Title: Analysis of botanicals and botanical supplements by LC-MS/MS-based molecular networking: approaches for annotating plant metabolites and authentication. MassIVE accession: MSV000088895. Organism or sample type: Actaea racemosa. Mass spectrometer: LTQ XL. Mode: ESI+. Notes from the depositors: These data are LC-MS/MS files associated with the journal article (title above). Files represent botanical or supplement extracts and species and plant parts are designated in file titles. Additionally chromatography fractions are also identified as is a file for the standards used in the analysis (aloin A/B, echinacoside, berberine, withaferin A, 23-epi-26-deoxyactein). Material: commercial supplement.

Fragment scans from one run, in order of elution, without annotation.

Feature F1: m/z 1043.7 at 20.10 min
581.4	29
705.4	50
719.4	47
720.3	31
839.4	26
847.2	23
849.3	39
917.8	42
982.8	26
983.7	25
990.1	31
1012.1	58
1014.3	31
1018.3	36
1023.3	25
1025.0	38
1026.7	46
1027.9	30
1030.4	100
1031.1	28
1033.0	31
1043.6	25

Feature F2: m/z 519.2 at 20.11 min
185.1	10
281.2	17
357.3	100
397.3	4
419.8	44
420.5	18
441.0	8
458.8	7
460.9	8
473.1	5
474.5	4
475.1	6
475.7	12
477.8	5
487.4	12
489.4	22
497.7	5
500.0	7
501.4	11
502.6	6
503.6	7
509.7	13

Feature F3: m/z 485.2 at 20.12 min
199.1	17
306.9	9
309.2	100
357.0	9
397.2	7
407.5	9
410.4	14
412.1	8
416.3	8
424.5	8
425.4	10
427.3	13
439.2	19
440.4	9
446.8	8
450.7	9
452.3	12
453.2	31
462.9	10
466.3	8
467.3	19
476.5	11

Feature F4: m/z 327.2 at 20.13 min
123.0	55
136.9	65
139.0	25
164.0	20
179.1	70
181.0	16
195.1	42
195.9	20
197.1	43
233.0	17
236.4	28
237.3	14
251.1	32
253.1	57
267.8	100
269.3	27
280.2	33
281.2	31
286.1	16
295.2	75
308.3	75
309.2	72

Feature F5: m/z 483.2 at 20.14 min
279.3	29
289.0	60
295.2	27
307.1	75
309.2	38
323.3	28
337.4	34
353.2	36
369.7	30
381.4	33
409.3	36
420.5	27
422.6	38
423.3	58
425.2	46
437.3	50
450.5	42
451.2	85
455.2	32
464.3	30
465.4	100
483.2	32

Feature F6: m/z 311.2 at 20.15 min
123.0	8
177.1	11
179.3	12
180.8	14
193.2	8
195.1	11
207.1	7
219.1	7
223.1	30
237.1	51
251.2	60
252.9	55
265.1	8
267.1	7
275.2	10
278.3	11
279.2	100
283.2	9
292.2	8
293.1	65
304.3	9
311.0	8

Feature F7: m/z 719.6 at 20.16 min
485.4	2
543.6	2
587.5	13
588.3	2
593.0	1
601.4	5
602.5	2
623.5	3
629.2	2
641.4	17
642.6	4
659.5	82
660.5	25
661.5	53
662.6	14
673.0	2
683.3	2
686.1	1
691.4	1
701.5	100
702.5	24
703.5	2

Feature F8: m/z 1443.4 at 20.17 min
959.0	30
1064.4	2
1069.8	10
1127.3	10
1129.9	5
1149.6	24
1189.7	1
1208.8	1
1280.8	1
1302.9	14
1333.0	6
1361.7	9
1373.1	12
1385.1	12
1390.6	3
1396.2	1
1423.4	12
1425.3	100
1428.5	25
1432.0	56

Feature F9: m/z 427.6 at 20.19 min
185.0	27
202.9	10
255.1	8
281.2	6
295.2	6
309.2	8
311.2	6
315.2	17
321.1	6
322.1	7
352.3	6
353.2	8
359.1	7
367.2	13
368.7	8
381.2	10
395.2	25
397.2	19
398.1	100
409.2	20
410.2	5
418.5	12

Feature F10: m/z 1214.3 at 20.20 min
962.0	31
986.9	28
1097.9	26
1132.1	23
1160.9	12
1165.5	15
1170.6	17
1172.4	15
1174.6	13
1179.9	15
1181.2	19
1183.8	39
1189.5	28
1192.0	18
1194.2	53
1196.5	34
1197.7	100
1198.9	43
1199.7	38
1201.5	36
1202.1	19
1205.6	18

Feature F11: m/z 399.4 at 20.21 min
251.2	20
252.3	27
253.3	29
255.0	30
264.0	27
304.1	34
311.2	84
320.3	41
325.3	30
336.3	36
338.3	56
340.2	50
341.2	42
345.7	27
366.5	30
367.3	92
368.7	40
369.9	65
371.1	21
381.4	100
382.2	39
389.9	45

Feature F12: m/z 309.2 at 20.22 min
189.2	8
193.0	9
194.1	9
195.1	16
218.3	7
221.2	15
233.2	20
235.1	11
237.0	14
248.3	7
249.2	43
251.1	66
265.2	10
267.1	7
273.0	12
277.1	100
280.7	13
287.5	10
290.0	20
291.3	75
293.6	9
295.3	10

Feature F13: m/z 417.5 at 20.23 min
271.1	20
286.3	45
299.1	13
314.3	13
329.3	50
343.1	13
349.0	21
351.3	13
357.1	14
358.3	20
359.1	14
360.1	13
371.4	21
373.2	22
374.3	13
377.8	50
385.2	35
386.6	27
387.7	100
388.4	55
399.2	39
407.8	26

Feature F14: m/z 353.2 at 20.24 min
151.1	13
195.0	13
196.1	17
209.1	17
239.0	15
249.3	18
265.1	16
279.0	20
282.2	19
291.3	17
292.5	15
293.1	46
294.2	24
295.3	80
307.1	18
317.2	17
320.4	26
321.3	79
325.2	16
335.4	100
344.4	16
353.3	24

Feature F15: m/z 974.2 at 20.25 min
742.2	43
786.5	87
813.4	30
857.5	31
871.8	89
888.6	55
904.7	37
913.6	55
922.1	60
927.7	59
929.7	69
931.7	54
937.3	53
938.2	44
950.4	30
951.3	31
952.4	100
954.6	43
955.5	49
956.7	82
957.6	54
960.7	45

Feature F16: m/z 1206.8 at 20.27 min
797.8	29
814.4	19
930.4	21
1005.0	38
1011.8	28
1023.7	19
1037.4	61
1126.0	62
1138.5	16
1149.1	18
1159.0	20
1160.3	18
1162.3	100
1163.5	48
1172.3	69
1180.3	24
1184.3	25
1187.5	56
1190.0	62
1192.9	22
1193.9	80
1197.0	20

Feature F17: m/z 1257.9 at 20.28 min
1076.8	38
1081.6	16
1106.8	70
1128.2	43
1151.7	20
1185.5	36
1203.8	31
1211.6	19
1214.4	64
1217.4	20
1221.5	60
1228.7	19
1230.5	21
1232.7	14
1234.9	59
1237.6	21
1238.8	44
1241.4	100
1242.9	34
1244.9	38
1250.6	28
1257.8	22

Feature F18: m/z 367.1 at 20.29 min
202.8	11
204.0	9
222.3	9
235.2	11
237.1	12
247.2	12
249.0	10
251.1	21
253.2	25
279.2	15
293.1	45
299.0	10
305.2	11
307.2	65
308.2	26
309.2	61
321.2	23
323.2	14
331.3	14
335.3	63
348.0	30
349.3	100

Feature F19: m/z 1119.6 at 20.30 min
649.7	30
782.6	34
839.0	27
925.8	62
953.0	40
1000.9	28
1017.0	35
1031.4	62
1073.3	37
1082.7	100
1090.9	53
1095.9	34
1098.3	100
1099.4	37
1100.4	56
1101.5	43
1103.2	68
1105.0	74
1105.9	24
1107.8	59
1111.9	27
1114.7	30

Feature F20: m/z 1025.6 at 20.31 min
747.0	38
861.2	100
863.8	72
877.4	28
913.1	44
917.6	43
921.5	28
929.9	27
951.6	26
959.1	49
988.5	35
1002.5	27
1003.5	60
1004.6	82
1005.7	93
1006.7	55
1007.9	79
1011.4	63
1014.0	56
1014.6	40
1016.6	42
1020.2	64

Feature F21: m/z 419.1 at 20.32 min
172.0	4
286.2	14
289.1	5
304.3	5
313.1	7
337.7	6
351.0	12
359.3	13
360.3	4
361.2	9
373.2	5
375.2	5
383.1	9
386.2	5
387.1	8
388.7	100
389.5	35
400.3	10
401.2	36
403.0	5
404.6	7
410.2	12

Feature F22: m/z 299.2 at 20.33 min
164.9	3
168.9	3
179.0	14
199.0	4
211.0	68
223.1	4
225.0	42
226.1	3
230.6	4
231.2	4
239.2	4
240.2	3
241.0	4
253.1	17
267.1	33
269.6	3
271.0	100
280.3	8
281.1	21
282.2	5
283.0	7
285.3	6

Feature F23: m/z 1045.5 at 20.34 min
569.3	15
622.9	24
706.0	13
781.9	20
888.4	15
892.3	15
908.5	19
922.1	24
960.0	17
977.6	22
984.5	23
985.8	50
991.2	67
999.7	15
1010.6	15
1011.8	15
1021.4	19
1022.2	19
1027.5	19
1028.7	36
1030.9	100
1039.4	27

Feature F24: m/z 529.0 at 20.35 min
265.3	52
287.2	75
323.3	42
325.2	55
380.4	49
392.3	51
416.7	55
460.6	54
461.4	51
462.4	100
467.4	50
469.5	71
470.7	45
471.5	46
475.9	68
482.4	62
489.6	91
496.5	72
497.4	75
510.4	79
511.4	68
520.3	71

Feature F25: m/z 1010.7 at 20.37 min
811.9	34
815.0	20
827.2	30
830.1	16
874.0	45
897.1	23
920.8	20
921.9	18
941.0	16
942.2	28
943.2	43
950.7	55
964.6	27
973.5	19
975.0	35
981.0	19
989.6	74
991.1	33
993.3	92
997.1	100
1000.4	27
1002.9	23

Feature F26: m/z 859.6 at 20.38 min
437.0	16
586.1	15
666.6	19
694.8	11
727.6	27
734.1	19
764.4	11
785.7	13
791.7	34
798.8	94
799.7	100
800.5	50
801.4	24
813.0	19
814.6	37
815.5	13
826.1	38
840.5	12
841.1	20
841.9	28
842.8	29
849.8	39

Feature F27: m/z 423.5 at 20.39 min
251.0	19
291.4	14
293.0	13
298.2	17
307.1	17
320.9	13
323.1	16
332.8	19
335.1	43
336.4	15
337.2	13
349.3	20
361.6	23
363.3	52
365.2	77
377.1	30
383.4	13
391.3	100
392.3	12
405.2	77
406.3	39
423.4	14

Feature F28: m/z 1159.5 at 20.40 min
747.4	17
893.0	15
976.0	46
982.5	29
986.8	49
1022.8	17
1039.5	18
1090.9	20
1114.2	21
1116.2	15
1127.7	32
1132.9	28
1135.9	37
1138.6	66
1140.1	22
1140.9	15
1141.7	68
1142.5	53
1145.8	100
1146.7	36
1147.6	19
1148.3	51

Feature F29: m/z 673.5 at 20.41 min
442.3	13
509.5	26
523.4	86
524.5	18
539.4	26
541.4	91
542.4	34
557.4	92
558.5	32
583.4	17
615.4	18
625.5	17
627.1	30
629.0	10
642.5	27
643.5	39
644.6	10
655.4	55
656.6	14
658.5	100
659.6	36
673.4	51

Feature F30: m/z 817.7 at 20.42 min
286.2	1
304.3	2
557.4	1
565.6	1
607.5	3
625.5	6
626.4	2
641.4	1
695.8	1
713.8	6
739.6	8
740.6	2
742.4	1
755.5	3
756.8	17
757.6	100
758.6	15
759.7	2
773.4	2
785.1	1
799.6	10
800.8	2

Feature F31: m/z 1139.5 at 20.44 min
787.1	12
841.0	17
867.8	16
962.7	18
1014.9	18
1055.0	30
1079.1	12
1081.1	17
1084.9	35
1088.4	14
1110.5	20
1112.1	39
1113.2	40
1115.9	56
1116.8	64
1120.0	83
1122.0	25
1123.3	20
1124.5	63
1125.3	68
1126.3	26
1127.4	100

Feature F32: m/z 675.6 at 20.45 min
525.4	40
529.3	11
541.4	13
542.3	12
543.4	32
557.3	12
558.4	29
559.6	18
589.6	70
606.9	19
617.4	30
629.1	11
642.5	16
643.4	15
645.6	24
656.7	29
657.5	100
658.4	20
659.4	37
660.5	14
661.5	12
675.5	71

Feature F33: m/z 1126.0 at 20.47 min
787.1	22
793.8	24
813.2	39
925.0	28
969.5	51
984.1	21
1026.4	42
1055.5	31
1081.2	31
1088.2	25
1091.0	92
1092.5	45
1099.8	61
1104.6	40
1107.4	18
1108.5	34
1112.1	100
1112.9	43
1114.3	71
1115.4	39
1116.4	55
1121.3	36

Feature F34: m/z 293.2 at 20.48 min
169.0	17
179.1	5
192.9	6
207.1	8
215.1	15
218.8	7
221.1	6
224.9	12
233.1	35
235.1	100
236.9	6
247.1	7
249.2	8
251.0	6
256.4	5
257.2	6
261.1	24
263.1	5
265.1	7
274.2	28
275.2	57
293.2	6

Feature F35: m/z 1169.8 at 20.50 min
828.3	46
902.9	27
952.7	44
981.6	43
1105.5	27
1106.2	44
1125.3	34
1131.5	25
1132.3	38
1133.3	31
1136.0	41
1137.7	50
1145.8	54
1147.6	47
1150.0	31
1151.3	56
1152.2	36
1153.0	68
1154.2	41
1155.5	53
1156.1	52
1163.7	100

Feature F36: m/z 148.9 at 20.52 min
76.9	2
80.9	1
83.9	1
93.0	10
102.9	1
105.0	1
107.0	13
116.9	100
119.9	2
121.0	42
131.0	10
132.9	2
134.2	1
134.9	3
148.9	5

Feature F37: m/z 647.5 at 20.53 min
376.2	3
468.3	7
469.3	4
484.3	54
485.2	17
495.4	4
510.2	72
511.2	20
524.4	4
525.4	9
526.4	8
556.9	3
578.9	5
600.7	4
602.8	4
611.4	3
615.4	3
629.4	14
630.4	5
632.4	9
633.5	3
647.3	100

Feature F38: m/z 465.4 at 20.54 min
220.6	3
249.3	3
285.1	3
293.6	4
300.2	8
307.3	4
353.4	3
363.2	3
377.4	10
382.5	3
397.1	5
405.1	7
407.3	13
419.1	13
422.5	3
429.1	6
433.2	7
447.4	12
449.4	9
453.4	3
456.1	13
465.3	100

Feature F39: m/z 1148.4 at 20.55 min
543.0	24
631.9	28
910.4	32
924.0	24
977.4	24
986.6	35
1032.2	25
1048.7	46
1058.1	25
1060.4	49
1100.4	93
1101.7	77
1103.1	25
1110.1	39
1110.9	26
1120.1	100
1124.6	44
1129.6	45
1132.3	38
1134.5	99
1136.4	53
1141.0	52

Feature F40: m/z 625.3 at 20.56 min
265.1	1
293.3	3
299.2	6
307.1	11
325.1	66
351.2	17
353.3	1
462.3	100
488.2	10
542.6	3
556.8	3
564.5	3
565.5	1
581.3	1
594.4	1
595.3	1
601.8	1
605.4	1
606.6	3
607.4	3
608.6	1

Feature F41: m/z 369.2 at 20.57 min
179.1	24
223.0	47
237.1	26
241.2	29
279.5	47
281.1	24
286.1	72
295.1	41
304.2	65
308.3	24
309.3	31
311.0	100
326.3	32
327.3	28
331.1	21
337.1	64
339.2	23
340.2	21
350.4	44
351.3	81
355.5	24
359.8	59

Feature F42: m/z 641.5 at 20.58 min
351.4	28
479.3	41
523.4	49
530.5	56
553.2	29
570.1	27
573.0	51
580.5	30
581.3	61
582.8	55
584.4	33
595.0	45
609.4	31
610.2	36
612.4	58
613.5	25
620.8	36
622.4	98
623.2	38
624.5	100
632.2	72
641.5	61

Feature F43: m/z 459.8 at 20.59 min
231.1	42
255.1	66
269.0	49
313.1	51
343.2	48
369.9	47
380.5	41
382.9	48
385.2	95
399.3	93
400.4	58
401.2	49
415.4	55
422.6	45
423.4	53
425.2	90
427.4	74
436.8	56
438.2	54
441.4	73
442.5	44
450.0	100

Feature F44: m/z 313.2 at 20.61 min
177.0	23
181.0	18
186.2	14
191.0	14
197.0	56
213.1	14
239.1	17
251.2	30
252.3	13
253.2	60
255.2	28
256.4	20
267.0	26
269.2	43
277.7	13
280.2	25
281.1	100
282.1	15
294.3	30
295.3	83
298.8	29
304.2	73

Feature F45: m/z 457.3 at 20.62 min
195.0	27
253.0	24
255.1	32
325.1	30
327.4	23
329.3	26
369.2	24
383.3	100
389.1	65
397.3	25
411.1	69
412.5	30
424.3	43
425.3	80
428.0	37
435.4	21
438.6	46
439.3	56
441.4	62
442.0	25
448.2	80
448.9	37

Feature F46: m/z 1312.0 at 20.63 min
835.3	15
1067.5	14
1159.6	48
1192.0	19
1193.7	38
1250.7	10
1256.2	12
1266.8	12
1268.3	13
1277.6	100
1279.3	13
1286.0	18
1287.4	13
1288.4	9
1291.6	30
1292.5	17
1294.8	10
1295.9	42
1297.7	15
1299.8	48
1301.4	65
1307.5	19

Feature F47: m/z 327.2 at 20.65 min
120.9	18
123.0	37
137.0	17
164.0	41
165.0	15
179.1	8
181.0	9
195.1	8
196.1	10
197.0	100
253.1	33
266.0	10
267.1	11
268.1	10
269.1	15
280.7	8
294.2	13
295.2	36
308.1	14
309.1	24
312.2	10
318.0	9

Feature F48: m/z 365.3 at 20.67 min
185.0	55
195.0	4
203.1	100
207.0	4
223.2	4
251.1	16
256.3	4
275.0	5
277.2	19
287.2	6
291.3	8
297.1	13
302.5	8
303.3	6
305.1	55
307.2	72
319.2	12
321.3	16
333.2	24
334.9	6
347.3	60
348.5	10

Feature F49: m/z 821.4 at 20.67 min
525.2	1
568.4	2
597.5	1
641.6	2
659.6	8
660.6	1
687.4	12
688.4	3
703.7	1
705.5	100
706.5	34
753.0	1
760.5	2
761.6	2
763.3	1
775.0	1
789.7	1
802.1	2
802.8	2
803.6	4
821.7	5

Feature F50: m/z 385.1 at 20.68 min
173.1	21
181.1	19
195.1	23
197.1	20
203.1	15
213.2	13
235.1	100
248.9	11
253.2	42
255.1	39
265.5	15
309.4	14
311.2	24
317.0	11
325.1	57
326.9	13
352.3	19
353.2	63
355.7	12
366.1	32
367.1	45
375.5	15

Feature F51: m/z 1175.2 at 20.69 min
567.8	21
933.1	21
1008.5	13
1012.4	14
1019.2	19
1038.5	17
1059.6	16
1061.4	18
1092.5	27
1103.2	100
1114.4	14
1115.4	14
1136.8	28
1141.0	61
1151.1	88
1151.9	24
1154.8	46
1156.4	62
1157.3	34
1158.0	80
1158.9	19
1163.9	63

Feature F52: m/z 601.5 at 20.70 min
369.2	34
413.4	24
437.2	20
451.4	68
464.3	23
483.1	23
516.6	38
530.6	21
532.7	24
533.5	21
535.2	28
542.7	20
543.5	36
554.9	20
558.2	27
569.6	51
571.8	21
574.3	22
578.9	22
583.1	100
583.9	23
584.6	23

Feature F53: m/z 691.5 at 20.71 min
525.5	14
541.6	11
545.3	14
574.6	17
594.4	12
614.2	11
623.1	29
629.4	10
631.3	11
632.8	13
645.3	19
647.7	24
655.4	10
656.9	25
659.1	19
660.7	16
663.1	11
671.3	11
672.4	100
673.6	54
682.1	32
683.1	25

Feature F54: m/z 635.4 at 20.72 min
358.9	10
367.4	7
377.3	15
395.3	37
413.4	25
415.1	6
431.3	12
439.4	6
449.4	22
467.3	27
473.1	9
485.4	29
503.5	13
545.3	92
548.1	7
566.9	8
581.6	6
590.5	7
599.5	27
605.0	6
617.5	100
625.6	7

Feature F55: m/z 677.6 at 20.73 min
525.7	5
526.5	28
527.4	11
541.6	12
542.4	15
543.4	14
544.4	13
545.4	9
559.4	21
560.4	80
561.4	26
562.5	7
586.5	10
618.9	5
620.4	5
628.2	7
646.5	11
647.5	6
658.6	21
659.6	100
660.6	14
677.5	53

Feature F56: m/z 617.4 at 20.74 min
309.1	9
349.3	15
377.4	13
395.4	25
413.1	15
431.4	33
449.4	93
455.4	9
467.4	52
480.6	9
485.4	39
527.4	21
535.8	9
545.3	9
556.5	10
571.2	9
580.8	10
581.6	86
587.6	14
588.2	9
598.5	38
599.4	100

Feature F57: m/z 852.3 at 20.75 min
363.4	6
537.5	5
546.4	5
588.4	5
598.7	5
672.7	4
675.3	8
689.4	8
726.5	4
734.4	7
735.5	9
774.5	9
778.2	5
791.5	35
792.7	66
806.7	5
808.8	4
816.2	7
822.6	4
829.9	5
833.6	20
834.6	100

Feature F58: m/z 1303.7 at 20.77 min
920.2	14
1139.7	37
1157.1	13
1167.5	12
1180.9	30
1204.8	25
1244.2	22
1245.4	35
1250.4	40
1258.5	11
1261.9	28
1269.6	20
1273.8	10
1276.0	36
1279.1	48
1282.3	18
1285.9	40
1286.6	27
1288.4	100
1289.3	44
1290.1	24
1292.5	31

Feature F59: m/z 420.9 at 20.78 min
189.1	6
198.9	7
234.9	6
259.1	9
286.1	7
321.3	6
333.3	25
347.3	12
349.3	8
352.5	8
361.2	20
363.2	20
374.1	7
375.2	10
379.3	6
388.2	12
389.3	24
390.5	100
402.3	10
403.2	56
404.5	15
411.2	9

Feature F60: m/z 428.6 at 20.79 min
186.1	9
227.0	9
286.2	9
301.1	10
304.2	9
339.6	19
341.0	37
354.4	9
361.0	9
368.1	13
369.1	9
370.2	12
371.0	8
375.7	11
396.1	16
397.2	27
398.0	64
398.9	100
410.3	35
411.3	15
418.9	19
420.0	56

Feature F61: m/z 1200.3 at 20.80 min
675.3	21
972.3	35
1107.9	30
1122.5	24
1134.2	18
1135.4	18
1139.8	14
1144.0	18
1149.0	26
1153.1	32
1167.9	32
1174.4	44
1180.9	30
1182.0	62
1183.0	100
1183.7	27
1184.3	49
1185.9	66
1186.8	78
1187.5	41
1197.0	16
1198.0	34

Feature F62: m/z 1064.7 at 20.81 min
755.2	61
774.5	37
840.4	84
924.4	35
925.1	29
964.7	39
971.8	77
979.1	40
979.9	72
1003.7	26
1004.8	30
1018.1	44
1024.2	98
1033.2	51
1033.8	29
1041.0	41
1044.3	33
1046.3	31
1046.9	42
1050.1	30
1051.8	100
1054.6	58

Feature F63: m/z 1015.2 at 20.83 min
647.3	37
677.0	30
817.9	27
824.3	35
852.6	34
884.3	38
911.1	66
934.7	76
936.6	40
938.4	46
941.0	56
946.7	51
955.6	54
968.5	33
981.3	74
984.2	43
991.4	29
992.6	54
994.5	42
1002.8	100
1003.6	28
1004.4	87
